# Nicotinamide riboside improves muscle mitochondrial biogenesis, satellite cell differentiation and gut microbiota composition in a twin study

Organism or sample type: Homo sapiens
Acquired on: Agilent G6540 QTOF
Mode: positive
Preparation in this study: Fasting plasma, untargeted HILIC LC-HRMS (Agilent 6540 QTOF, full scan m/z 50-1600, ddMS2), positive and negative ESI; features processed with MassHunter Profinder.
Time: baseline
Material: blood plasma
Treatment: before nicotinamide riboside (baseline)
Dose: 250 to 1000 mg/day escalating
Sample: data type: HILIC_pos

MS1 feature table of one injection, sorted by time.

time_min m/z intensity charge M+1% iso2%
10.06 313.363 5.7e2 - - -
10.06 298.877 4.2e2 - - -
10.07 209.138 4.9e2 - - -
10.07 150.127 4.2e2 - - -
10.08 282.905 4.2e2 - - -
10.09 203.055 9.3e2 - - -
10.09 172.956 7.5e2 - - -
10.09 281.196 6.8e2 - - -
10.09 350.328 5.4e2 - - -
10.09 193.973 4.2e2 - - -
10.10 310.231 5.5e2 - - -
10.10 152.947 4.4e2 - - -
10.11 123.084 6.5e2 - - -
10.11 369.384 4.1e2 - - -
10.12 238.172 4.3e2 - - -
10.14 313.366 6.1e2 - - -
10.14 147.983 5.8e2 - - -
10.15 143.118 5.1e2 - - -
10.15 123.057 5.0e2 - - -
10.15 556.440 4.7e2 - - -
10.17 311.056 7.1e2 - - -
10.17 103.050 5.2e2 - - -
10.17 326.257 4.2e2 - - -
10.18 281.197 8.9e2 - - -
10.18 209.133 6.5e2 - - -
10.18 259.189 5.2e2 - - -
10.19 604.383 6.0e2 - - -
10.20 129.102 6.3e2 - - -
10.22 97.968 5.1e2 - - -
10.23 393.291 5.4e2 - - -
10.25 364.343 5.2e2 - - -
10.25 422.327 4.8e2 - - -
10.25 424.362 4.7e2 - - -
10.25 310.228 4.4e2 - - -
10.25 296.212 4.0e2 - - -
10.26 74.096 4.1e2 - - -
10.27 226.179 4.7e2 - - -
10.27 92.933 4.4e2 - - -
10.28 208.134 8.6e2 - - -
10.28 238.173 5.0e2 - - -
